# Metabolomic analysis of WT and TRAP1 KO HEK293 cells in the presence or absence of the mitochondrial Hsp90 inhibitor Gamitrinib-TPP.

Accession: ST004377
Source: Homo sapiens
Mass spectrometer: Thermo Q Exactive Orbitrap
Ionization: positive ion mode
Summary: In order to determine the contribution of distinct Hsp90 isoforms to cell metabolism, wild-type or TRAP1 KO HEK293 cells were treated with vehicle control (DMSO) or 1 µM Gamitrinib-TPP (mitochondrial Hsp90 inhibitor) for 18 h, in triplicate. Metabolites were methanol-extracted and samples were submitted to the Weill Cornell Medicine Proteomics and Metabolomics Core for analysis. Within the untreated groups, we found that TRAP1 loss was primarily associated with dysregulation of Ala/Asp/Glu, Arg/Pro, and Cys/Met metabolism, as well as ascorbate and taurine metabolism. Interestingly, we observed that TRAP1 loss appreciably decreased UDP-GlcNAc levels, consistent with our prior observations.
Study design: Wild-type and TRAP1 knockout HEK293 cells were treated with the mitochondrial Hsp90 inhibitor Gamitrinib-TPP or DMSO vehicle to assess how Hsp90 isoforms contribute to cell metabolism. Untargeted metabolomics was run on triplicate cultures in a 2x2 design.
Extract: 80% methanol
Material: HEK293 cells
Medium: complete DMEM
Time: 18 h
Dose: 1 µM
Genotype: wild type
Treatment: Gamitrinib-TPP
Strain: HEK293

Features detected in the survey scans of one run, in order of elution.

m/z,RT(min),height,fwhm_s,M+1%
131.070,10.31,7.8e4,10,-
487.182,10.31,3.5e4,8,-
440.092,10.31,3.1e4,7,-
72.055,10.33,2.1e5,5,-
161.092,10.33,2.0e5,14,-
488.178,10.33,1.9e5,7,-
151.048,10.33,1.5e5,9,-
396.129,10.33,1.3e5,6,-
402.133,10.33,1.1e5,12,-
179.056,10.33,1.0e5,8,-
143.081,10.33,8.6e4,8,-
97.076,10.33,7.4e4,11,-
532.141,10.33,3.4e4,7,-
279.119,10.33,3.1e4,10,-
244.079,10.35,2.8e5,11,-
380.151,10.35,2.7e5,11,26
330.096,10.35,2.3e5,10,-
383.115,10.35,2.2e5,12,-
407.075,10.35,1.5e5,8,-
250.051,10.35,1.5e5,39,-
219.026,10.35,1.4e5,12,-
180.003,10.35,1.3e5,12,-
121.063,10.35,1.2e5,14,-
318.097,10.35,1.0e5,6,-
111.075,10.35,9.7e4,5,-
262.128,10.35,8.7e4,11,-
329.100,10.35,8.4e4,6,-
308.114,10.35,8.2e4,6,-
261.093,10.35,7.9e4,14,-
441.156,10.35,7.8e4,11,-
457.133,10.35,7.6e4,10,-
413.083,10.35,7.3e4,6,-
207.078,10.35,6.5e4,17,-
204.098,10.35,6.2e4,6,-
446.109,10.35,6.1e4,8,-
172.170,10.35,5.9e4,23,-
124.039,10.35,5.7e4,14,-
350.087,10.37,1.5e5,8,-
130.063,10.37,1.4e5,10,-
226.080,10.37,9.0e4,8,-
424.115,10.37,8.4e4,11,-
341.080,10.37,8.3e4,8,-
138.091,10.37,7.9e4,12,-
299.052,10.37,7.8e4,6,-
230.045,10.37,7.6e4,6,-
283.075,10.37,7.4e4,13,-
494.079,10.37,5.2e4,13,-
216.014,10.37,5.1e4,8,-
406.986,10.37,4.8e4,5,-
113.071,10.37,4.3e4,13,-
306.995,10.37,2.3e4,6,-
139.050,10.38,8.4e4,16,-
328.106,10.38,8.0e4,11,-
335.094,10.38,7.5e4,8,-
199.056,10.38,7.4e4,19,-
251.054,10.38,7.3e4,8,-
193.095,10.38,6.9e4,7,-
284.135,10.38,5.8e4,7,-
352.078,10.38,5.4e4,12,-
184.045,10.38,5.3e4,8,-
320.065,10.38,5.2e4,7,-
89.071,10.38,5.1e4,14,-
170.117,10.38,4.9e4,16,-
405.210,10.38,3.7e4,6,-
82.052,10.40,1.5e5,13,-
170.092,10.40,9.8e4,17,-
295.031,10.40,9.5e4,6,-
136.076,10.40,8.5e4,15,-
326.082,10.40,6.8e4,10,-
140.002,10.40,5.8e4,22,-
146.019,10.40,5.2e4,5,-
272.017,10.40,5.1e4,13,-
173.021,10.40,4.4e4,10,-
75.063,10.40,4.1e4,17,-
172.116,10.40,4.1e4,11,-
457.088,10.40,3.9e4,6,-
166.107,10.40,3.7e4,10,-
259.190,10.40,2.7e4,10,-
131.082,10.42,2.1e5,20,-
385.003,10.42,1.3e5,14,-
144.982,10.42,9.2e4,8,-
108.056,10.42,6.9e4,8,-
145.097,10.42,6.5e4,41,-
195.122,10.42,5.9e4,19,-
393.297,10.42,5.4e4,14,-
217.129,10.42,5.3e4,11,-
155.118,10.42,5.3e4,13,-
273.037,10.42,4.6e4,6,-
267.032,10.42,3.8e4,5,-
142.086,10.42,3.8e4,13,-
307.026,10.45,1.3e5,18,-
171.087,10.45,8.6e4,11,-
495.075,10.45,8.3e4,14,-
311.025,10.45,6.8e4,8,-
93.045,10.45,5.4e4,12,-
224.088,10.45,4.8e4,6,-
146.980,10.45,4.5e4,8,-
198.043,10.45,4.3e4,11,-
169.134,10.45,4.2e4,17,-
331.042,10.45,4.0e4,6,-
129.139,10.45,3.8e4,7,-
259.092,10.45,3.7e4,5,-
144.102,10.45,3.4e4,5,-
147.169,10.45,3.3e4,11,-
274.274,10.45,3.1e4,6,-
366.070,10.45,3.1e4,6,-
373.321,10.45,3.0e4,10,-
91.052,10.45,2.8e4,8,-
111.055,10.47,2.0e5,24,-
153.991,10.47,1.7e5,10,-
344.088,10.47,1.6e5,11,-
138.066,10.47,1.5e5,14,-
300.987,10.47,1.4e5,8,-
306.030,10.47,5.4e4,11,-
267.049,10.47,4.9e4,6,-
112.087,10.47,4.1e4,10,-
237.196,10.47,3.5e4,10,-
242.284,10.47,2.7e4,5,-
152.082,10.47,2.3e4,6,-
158.096,10.49,5.2e4,14,-
347.037,10.49,4.1e4,5,-
199.180,10.49,3.8e4,17,-
279.005,10.49,3.8e4,6,-
96.056,10.49,3.1e4,6,-
124.059,10.49,2.8e4,10,-
70.065,10.49,2.8e4,17,-
164.067,10.49,2.7e4,6,-
323.000,10.49,2.7e4,6,-
128.107,10.51,1.0e5,25,-
365.203,10.51,8.1e4,12,-
451.097,10.51,6.4e4,5,-
325.055,10.51,5.2e4,6,-
266.109,10.51,5.1e4,32,-
156.093,10.51,5.0e4,7,-
162.112,10.51,4.2e4,7,-
426.002,10.51,4.1e4,5,-
257.023,10.51,4.0e4,5,-
133.105,10.51,3.9e4,10,-
178.123,10.51,3.5e4,12,-
112.076,10.51,3.2e4,14,-
111.092,10.51,3.1e4,12,-
198.209,10.51,2.9e4,10,-
168.123,10.51,2.8e4,5,-
152.071,10.53,6.3e4,14,-
189.123,10.53,5.7e4,7,-
116.118,10.53,4.5e4,10,-
610.975,10.53,3.5e4,5,-
207.088,10.53,3.5e4,5,-
286.151,10.53,3.4e4,8,-
126.066,10.53,3.3e4,7,-
75.055,10.53,3.1e4,14,-
295.000,10.55,2.8e5,12,-
382.038,10.55,2.5e5,7,-
245.080,10.55,2.3e5,12,-
188.004,10.55,2.3e5,5,-
106.086,10.55,1.8e5,20,-
215.069,10.55,1.6e5,8,-
404.020,10.55,1.5e5,8,-
219.097,10.55,1.5e5,5,-
485.070,10.55,1.2e5,7,-
507.053,10.55,1.1e5,6,-
103.086,10.55,1.0e5,23,-
194.085,10.55,1.0e5,7,-
400.028,10.55,9.2e4,5,-
227.944,10.55,8.8e4,10,-
127.073,10.55,8.5e4,17,-
757.081,10.55,7.6e4,11,-
524.050,10.55,7.6e4,8,-
588.993,10.55,7.6e4,7,-
610.085,10.55,7.4e4,6,-
90.091,10.55,7.1e4,18,-
204.087,10.55,7.1e4,10,-
111.026,10.55,6.5e4,5,-
304.161,10.55,6.3e4,8,-
457.971,10.55,5.3e4,7,-
280.139,10.55,5.0e4,11,-
298.095,10.55,4.6e4,7,-
123.092,10.55,4.4e4,6,-
184.073,10.57,2.9e5,8,-
189.030,10.57,2.7e5,14,-
163.978,10.57,2.5e5,14,-
441.997,10.57,2.3e5,20,-
279.046,10.57,2.2e5,8,-
273.018,10.57,2.2e5,13,-
126.026,10.57,1.8e5,5,-
218.102,10.57,1.8e5,5,-
214.091,10.57,1.6e5,16,-
196.064,10.57,1.6e5,6,-
196.073,10.57,1.5e5,17,-
670.043,10.57,1.4e5,7,-
501.067,10.57,1.3e5,7,-
463.979,10.57,1.3e5,7,-
366.108,10.57,1.3e5,6,-
381.079,10.57,1.2e5,6,-
198.097,10.57,1.1e5,6,-
239.139,10.57,1.1e5,5,-
254.069,10.57,1.1e5,5,-
567.012,10.57,1.0e5,14,-
308.091,10.57,9.5e4,6,-
186.076,10.57,9.5e4,6,-
94.065,10.57,8.6e4,8,-
775.073,10.57,7.8e4,6,-
99.055,10.57,7.7e4,20,-
236.113,10.57,7.5e4,27,-
131.163,10.57,7.5e4,16,-
190.107,10.57,7.2e4,8,-
142.123,10.57,7.1e4,12,-
435.989,10.57,7.0e4,6,-
626.080,10.57,6.8e4,6,-
114.055,10.57,6.4e4,9,-
198.010,10.59,2.1e5,13,-
144.065,10.59,1.2e5,9,-
720.018,10.59,9.2e4,9,-
182.032,10.59,8.5e4,10,-
79.227,10.59,7.6e4,13,-
344.134,10.59,6.1e4,8,-
115.087,10.59,6.1e4,11,-
247.129,10.59,6.0e4,6,-
140.107,10.59,5.4e4,14,-
545.030,10.61,2.7e5,7,-
253.032,10.61,1.4e5,9,-
230.044,10.61,1.3e5,8,-
386.092,10.61,1.2e5,7,-
607.058,10.61,1.2e5,5,-
718.022,10.61,1.1e5,15,-
525.044,10.61,1.0e5,7,-
108.011,10.61,8.4e4,7,-
127.039,10.61,6.8e4,6,-
536.165,10.61,3.2e4,16,-
553.058,10.63,2.6e5,12,-
551.061,10.63,2.3e5,6,-
285.047,10.63,2.3e5,8,-
194.009,10.63,2.0e5,8,-
787.074,10.63,1.9e5,9,-
497.059,10.63,1.6e5,16,-
287.043,10.63,1.5e5,7,-
178.071,10.63,1.5e5,7,-
283.050,10.63,1.5e5,8,-
196.007,10.63,1.3e5,8,-
376.051,10.63,1.3e5,11,-
79.450,10.63,1.2e5,5,-
79.228,10.63,1.2e5,11,-
648.061,10.63,1.1e5,6,-
79.006,10.63,1.1e5,9,-
716.026,10.63,5.4e4,7,-
246.022,10.63,5.0e4,10,-
79.005,10.63,4.3e4,12,-
127.021,10.64,2.7e5,15,-
499.056,10.64,2.5e5,11,-
721.055,10.64,2.5e5,12,-
783.080,10.64,2.4e5,14,-
785.077,10.64,2.1e5,12,-
391.053,10.64,2.0e5,12,-
127.019,10.64,1.8e5,9,-
450.047,10.64,1.7e5,12,-
501.052,10.64,1.7e5,6,-
781.083,10.64,1.3e5,9,-
552.059,10.66,2.6e5,8,-
442.059,10.66,2.2e5,8,-
393.050,10.66,2.1e5,11,-
85.052,10.66,2.0e5,6,-
817.039,10.66,1.5e5,12,-
148.061,10.66,1.1e5,6,-
395.047,10.66,8.7e4,8,-
344.041,10.66,5.4e4,8,-
518.092,10.66,4.9e4,7,-
795.058,10.68,2.4e5,14,-
75.031,10.68,2.4e5,7,-
85.028,10.68,7.5e4,7,-
874.073,10.68,6.9e4,7,-
272.091,10.70,2.5e5,9,-
543.174,10.70,2.4e5,6,-
172.074,10.70,1.8e5,20,-
789.071,10.70,1.6e5,8,-
647.134,10.70,8.8e4,5,-
185.960,10.72,2.6e5,28,-
660.063,10.72,1.7e5,11,-
74.023,10.74,1.8e5,11,-
85.052,10.76,3.0e5,8,-
122.096,10.76,2.5e5,23,-
440.142,10.76,2.0e5,8,-
463.051,10.76,1.9e5,7,-
102.078,10.78,8.4e4,18,-
169.065,10.80,2.8e5,8,-
75.031,10.80,2.0e5,13,-
716.025,10.80,8.2e4,9,-
82.065,10.80,6.5e4,13,-
112.039,10.80,5.9e4,6,-
97.040,10.82,1.6e5,7,-
462.124,10.82,1.5e5,11,-
285.047,10.82,1.5e5,4,-
159.157,10.82,1.5e5,493,-
148.061,10.82,1.4e5,9,-
90.091,10.82,1.2e5,7,-
247.035,10.82,8.9e4,12,-
147.054,10.84,2.9e5,21,-
130.033,10.84,2.2e5,9,-
461.184,10.84,1.9e5,11,-
171.095,10.84,1.6e5,7,-
574.095,10.84,7.7e4,13,-
340.111,10.86,2.0e5,12,-
506.087,10.86,1.9e5,9,-
372.319,10.88,2.4e5,488,-
505.160,10.88,1.9e5,8,-
337.097,10.88,1.8e5,9,-
484.106,10.88,1.4e5,7,-
229.067,10.88,1.4e5,9,-
316.100,10.88,1.3e5,6,-
718.022,10.88,1.1e5,4,-
72.081,10.88,5.1e4,35,-
307.113,10.90,2.5e5,7,-
225.087,10.90,2.0e5,7,-
375.065,10.90,1.6e5,7,-
208.060,10.90,1.2e5,7,-
331.101,10.90,1.2e5,12,-
87.055,10.90,1.1e5,14,-
80.948,10.92,2.0e5,9,-
162.076,10.92,1.8e5,36,-
149.077,10.92,1.6e5,5,-
101.060,10.92,1.4e5,14,-
185.165,10.92,1.2e5,236,-
190.107,10.92,1.2e5,17,-
289.049,10.92,1.0e5,8,-
194.084,10.92,9.7e4,18,-
322.106,10.92,9.1e4,7,-
301.112,10.92,5.8e4,7,-
121.069,10.92,4.3e4,6,-
147.060,10.94,1.8e5,6,-
248.999,10.94,1.8e5,7,-
103.087,10.94,1.8e5,21,-
100.076,10.94,1.7e5,40,-
158.165,10.94,1.7e5,52,-
100.112,10.94,1.6e5,12,-
323.094,10.94,1.5e5,5,-
220.064,10.94,1.3e5,8,-
87.044,10.94,1.2e5,12,-
198.087,10.94,1.2e5,7,-
130.033,10.94,9.8e4,4,-
854.146,10.94,8.6e4,7,-
196.007,10.94,7.6e4,8,-
145.097,10.94,7.5e4,5,-
112.076,10.94,7.2e4,4,-
300.119,10.94,7.1e4,7,-
96.922,10.94,3.6e4,6,-
250.051,10.96,2.4e5,9,-
413.102,10.96,1.9e5,17,-
345.075,10.96,1.4e5,6,-
521.144,10.96,1.2e5,8,-
239.139,10.96,8.7e4,8,-
154.016,10.96,8.2e4,5,-
170.092,10.96,8.1e4,30,-
214.021,10.96,7.8e4,7,-
171.016,10.96,7.2e4,6,-
208.013,10.96,5.6e4,7,-
124.059,10.96,5.5e4,4,-
251.049,10.96,5.0e4,7,-
121.974,10.96,4.4e4,7,-
116.034,10.96,3.2e4,11,-
116.107,10.98,6.3e4,32,-
478.108,10.98,5.5e4,10,-
412.106,10.98,5.3e4,10,-
327.008,10.98,5.2e4,4,-
233.066,10.98,4.7e4,8,-
263.124,10.98,4.2e4,12,-
156.102,10.98,4.0e4,8,-
79.990,10.98,3.9e4,6,-
499.162,11.00,1.3e5,11,-
112.062,11.00,9.2e4,41,-
241.049,11.00,8.3e4,32,-
328.043,11.00,7.1e4,8,-
182.033,11.00,7.1e4,11,-
161.092,11.00,4.8e4,21,-
96.056,11.00,4.1e4,6,-
485.147,11.00,3.8e4,7,-
79.021,11.00,3.7e4,12,-
391.193,11.02,3.9e4,7,-
339.108,11.02,2.5e4,8,-
411.052,11.04,8.1e4,11,-
522.146,11.04,3.5e4,7,-
373.322,11.04,3.5e4,7,-
166.107,11.04,3.2e4,26,-
457.067,11.04,2.5e4,15,-
542.199,11.06,1.0e5,13,36
435.085,11.06,1.0e5,13,-
708.080,11.06,9.3e4,16,-
333.177,11.06,8.2e4,12,-
294.129,11.06,8.0e4,12,-
142.123,11.06,6.4e4,42,-
332.561,11.06,5.5e4,14,-
172.116,11.06,4.4e4,32,-
112.051,11.06,3.2e4,8,-
172.152,11.06,2.7e4,26,-
164.070,11.06,2.7e4,15,-
226.180,11.06,2.0e4,18,-
228.232,11.06,1.7e4,5,-
82.052,11.06,1.6e4,9,-
320.218,11.08,1.7e5,16,-
661.216,11.08,1.7e5,13,28
73.789,11.08,1.3e5,12,-
172.060,11.08,1.2e5,11,-
